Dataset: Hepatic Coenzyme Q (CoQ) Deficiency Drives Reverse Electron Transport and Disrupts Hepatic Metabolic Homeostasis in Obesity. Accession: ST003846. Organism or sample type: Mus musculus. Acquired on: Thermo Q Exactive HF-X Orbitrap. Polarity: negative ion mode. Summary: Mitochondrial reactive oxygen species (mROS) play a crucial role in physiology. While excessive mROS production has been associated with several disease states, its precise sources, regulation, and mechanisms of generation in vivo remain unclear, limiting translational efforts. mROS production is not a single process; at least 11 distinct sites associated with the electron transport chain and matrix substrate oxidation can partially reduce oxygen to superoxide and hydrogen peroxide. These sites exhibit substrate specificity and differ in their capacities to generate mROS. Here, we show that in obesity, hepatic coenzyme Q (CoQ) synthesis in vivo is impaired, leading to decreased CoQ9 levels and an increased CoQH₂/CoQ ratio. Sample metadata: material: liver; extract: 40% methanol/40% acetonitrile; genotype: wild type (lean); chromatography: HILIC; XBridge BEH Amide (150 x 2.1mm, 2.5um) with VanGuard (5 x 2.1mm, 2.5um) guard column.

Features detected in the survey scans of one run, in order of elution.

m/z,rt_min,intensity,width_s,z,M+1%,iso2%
586.048,8.89,4.6e4,5,-,-,-
444.024,8.89,4.6e4,5,-,-,-
526.027,8.89,3.8e4,5,-,-,-
690.035,8.89,3.0e4,5,-,-,-
294.887,8.89,2.7e4,9,-,-,-
424.033,8.89,2.7e4,6,-,-,-
208.935,8.89,2.7e4,12,-,-,-
614.047,8.89,2.5e4,5,-,-,-
198.897,8.89,2.3e4,6,-,-,-
472.023,8.89,2.1e4,5,-,-,-
276.875,8.89,2.0e4,11,-,-,-
233.924,8.89,1.9e4,22,-,-,-
310.902,8.89,1.9e4,13,-,-,-
134.895,8.89,1.8e4,19,-,-,-
196.905,8.89,1.7e4,11,-,-,-
195.906,8.92,1.4e5,22,1,10,-
232.925,8.92,1.3e5,31,-,-,-
272.883,8.92,8.8e4,14,-,-,-
196.902,8.92,3.7e4,9,-,-,-
255.881,8.92,2.9e4,11,-,-,-
292.892,8.92,2.8e4,13,-,-,-
187.098,8.92,2.5e4,16,-,-,-
235.954,8.92,2.2e4,23,-,-,-
466.005,8.92,1.8e4,7,-,-,-
517.056,8.96,7.0e4,8,-,-,-
328.996,8.99,2.1e5,7,-,-,-
476.075,8.99,2.0e5,7,-,-,-
328.957,8.99,1.8e5,5,1,8,-
191.020,8.99,1.7e5,7,-,-,-
268.905,8.99,1.7e5,4,-,-,-
341.005,8.99,1.6e5,4,-,-,-
518.070,8.99,1.4e5,5,-,-,-
98.956,8.99,1.3e5,7,-,-,-
345.024,8.99,1.3e5,4,-,-,-
271.932,8.99,1.2e5,4,-,-,-
386.984,8.99,1.1e5,7,-,-,-
90.971,8.99,1.0e5,67,-,-,-
493.101,8.99,1.0e5,4,-,-,-
558.998,8.99,9.8e4,5,-,-,-
367.065,8.99,9.6e4,7,-,-,-
350.978,8.99,8.9e4,7,-,-,-
462.970,8.99,7.9e4,7,-,-,-
152.996,8.99,6.1e4,5,-,-,-
249.983,8.99,5.4e4,5,-,-,-
135.019,8.99,3.9e4,14,-,-,-
230.973,8.99,3.8e4,5,-,-,-
447.005,8.99,3.2e4,7,-,-,-
254.949,8.99,3.2e4,11,-,-,-
97.960,8.99,2.2e4,7,-,-,-
198.999,8.99,1.8e4,8,-,-,-
487.993,8.99,1.8e4,12,-,-,-
117.056,8.99,1.8e4,46,-,-,-
121.030,9.01,1.9e5,126,-,-,-
134.866,9.01,1.4e5,12,-,-,-
290.956,9.01,1.4e5,7,-,-,-
335.013,9.01,1.3e5,8,-,-,-
404.938,9.01,1.2e5,5,-,-,-
274.991,9.01,1.1e5,8,-,-,-
168.991,9.01,1.1e5,7,-,-,-
344.972,9.01,8.7e4,5,-,-,-
118.942,9.01,7.8e4,7,-,-,-
484.952,9.01,7.0e4,7,-,-,-
312.938,9.01,5.8e4,7,-,-,-
327.960,9.01,5.5e4,5,-,-,-
200.945,9.01,5.1e4,8,-,-,-
432.981,9.01,4.8e4,8,-,-,-
484.911,9.01,4.4e4,5,-,-,-
485.994,9.01,3.9e4,14,-,-,-
408.966,9.01,3.7e4,7,-,-,-
194.928,9.01,3.6e4,7,-,-,-
425.081,9.01,3.3e4,12,-,-,-
246.968,9.01,3.3e4,8,-,-,-
296.974,9.01,3.0e4,7,-,-,-
410.906,9.01,2.9e4,5,-,-,-
468.987,9.01,2.6e4,7,-,-,-
276.931,9.01,2.3e4,5,-,-,-
178.963,9.01,2.2e4,5,-,-,-
372.960,9.01,2.0e4,5,-,-,-
419.055,9.01,1.8e4,13,-,-,-
410.999,9.01,1.8e4,5,-,-,-
378.977,9.01,1.8e4,7,-,-,-
165.019,9.03,2.0e5,8,-,-,-
356.995,9.03,9.3e4,8,-,-,-
173.958,9.03,8.8e4,5,-,-,-
343.091,9.03,5.7e4,7,-,-,-
187.061,9.03,2.0e4,27,-,-,-
173.082,9.03,2.0e4,8,-,-,-
438.998,9.03,2.0e4,7,-,-,-
135.030,9.05,4.4e4,14,-,-,-
175.061,9.05,2.7e4,13,-,-,-
159.066,9.05,2.4e4,20,-,-,-
157.051,9.05,2.3e4,20,-,-,-
308.099,9.05,1.8e4,7,-,-,-
744.106,9.08,1.6e5,7,1,26,-
684.085,9.08,1.3e5,7,1,29,-
562.036,9.08,8.3e4,7,-,-,-
834.117,9.08,6.5e4,6,-,-,-
760.071,9.08,4.0e4,7,-,-,-
724.078,9.08,3.7e4,5,-,-,-
758.092,9.08,2.8e4,5,-,-,-
189.052,9.10,2.0e5,5,-,-,-
158.993,9.10,1.8e5,7,-,-,-
158.939,9.10,1.7e5,7,-,-,-
470.892,9.10,1.5e5,4,-,-,-
645.079,9.10,1.4e5,5,-,-,-
330.953,9.10,1.4e5,5,-,-,-
392.915,9.10,1.4e5,4,-,-,-
388.924,9.10,1.3e5,5,-,-,-
242.903,9.10,1.3e5,7,-,-,-
410.926,9.10,1.2e5,5,-,-,-
260.914,9.10,1.2e5,7,-,-,-
276.875,9.10,1.1e5,7,-,-,-
372.909,9.10,9.5e4,6,-,-,-
380.847,9.10,8.0e4,7,-,-,-
300.874,9.10,7.7e4,5,-,-,-
145.051,9.10,7.6e4,8,-,-,-
200.893,9.10,6.8e4,5,-,-,-
322.877,9.10,6.4e4,5,-,-,-
284.914,9.10,6.2e4,5,-,-,-
182.938,9.10,6.0e4,7,-,-,-
486.907,9.10,5.8e4,4,-,-,-
262.909,9.10,5.7e4,4,-,-,-
88.988,9.10,5.5e4,12,-,-,-
374.904,9.10,5.5e4,4,-,-,-
704.044,9.10,5.2e4,5,-,-,-
388.948,9.10,4.9e4,7,-,-,-
468.897,9.10,4.8e4,4,-,-,-
370.913,9.10,4.7e4,7,-,-,-
320.056,9.10,4.1e4,15,-,-,-
111.020,9.10,3.6e4,5,-,-,-
488.903,9.10,3.5e4,4,-,-,-
224.948,9.10,3.3e4,7,-,-,-
198.897,9.10,3.3e4,8,-,-,-
310.946,9.10,2.8e4,9,-,-,-
236.879,9.10,2.7e4,13,-,-,-
466.901,9.10,2.7e4,4,-,-,-
202.982,9.10,2.5e4,8,-,-,-
337.849,9.10,1.9e4,5,-,-,-
342.921,9.10,1.7e4,5,-,-,-
317.922,9.12,2.0e5,7,1,17,48
376.856,9.12,1.8e5,7,1,29,84
99.972,9.12,1.6e5,8,-,-,-
298.933,9.12,1.4e5,8,-,-,-
258.918,9.12,1.4e5,8,-,-,-
298.879,9.12,1.2e5,7,-,-,-
156.943,9.12,1.1e5,14,-,-,-
650.038,9.12,1.1e5,5,-,-,-
301.908,9.12,1.1e5,5,-,-,-
177.949,9.12,9.8e4,11,-,-,-
78.966,9.12,9.6e4,8,-,-,-
290.903,9.12,9.3e4,5,-,-,-
299.912,9.12,8.7e4,5,-,-,-
100.969,9.12,8.2e4,8,-,-,-
256.922,9.12,6.8e4,10,-,-,-
296.883,9.12,6.7e4,8,-,-,-
292.900,9.12,6.5e4,5,-,-,-
161.046,9.12,4.6e4,14,-,-,-
160.934,9.12,4.2e4,5,-,-,-
297.937,9.12,4.1e4,10,-,-,-
202.946,9.12,3.7e4,11,-,-,-
726.025,9.12,3.6e4,5,-,-,-
101.024,9.12,3.6e4,15,-,-,-
142.979,9.12,3.4e4,8,-,-,-
306.989,9.12,3.0e4,5,-,-,-
299.933,9.12,2.8e4,5,-,-,-
710.061,9.12,2.6e4,5,-,-,-
259.918,9.12,2.5e4,7,-,-,-
732.042,9.12,2.2e4,5,-,-,-
299.878,9.12,2.1e4,5,-,-,-
97.976,9.12,1.9e4,25,-,-,-
340.926,9.12,1.7e4,12,-,-,-
314.894,9.14,1.8e5,7,-,-,-
260.953,9.14,1.6e5,8,-,-,-
374.860,9.14,1.2e5,7,1,22,-
235.920,9.14,8.8e4,8,-,-,-
136.863,9.14,8.3e4,11,-,-,-
200.986,9.14,6.2e4,18,-,-,-
262.948,9.14,4.4e4,8,-,-,-
295.941,9.14,4.0e4,7,-,-,-
254.927,9.14,4.0e4,7,-,-,-
372.864,9.14,3.7e4,8,-,-,-
159.894,9.14,3.5e4,15,-,-,-
436.823,9.14,2.9e4,7,-,-,-
297.883,9.14,1.9e4,7,-,-,-
261.952,9.14,1.9e4,11,-,-,-
312.898,9.17,1.2e5,10,-,-,-
311.015,9.17,8.4e4,5,-,-,-
294.887,9.17,5.7e4,8,-,-,-
211.002,9.17,5.4e4,7,-,-,-
198.990,9.17,4.1e4,18,-,-,-
175.953,9.17,3.6e4,15,-,-,-
165.041,9.17,3.5e4,25,-,-,-
315.893,9.17,3.3e4,10,-,-,-
258.957,9.17,2.9e4,19,-,-,-
415.000,9.17,2.1e4,6,-,-,-
393.018,9.17,1.9e4,7,-,-,-
260.089,9.17,1.8e4,14,-,-,-
405.032,9.19,1.7e5,4,-,-,-
427.014,9.19,1.3e5,6,-,-,-
147.030,9.19,9.1e4,25,-,-,-
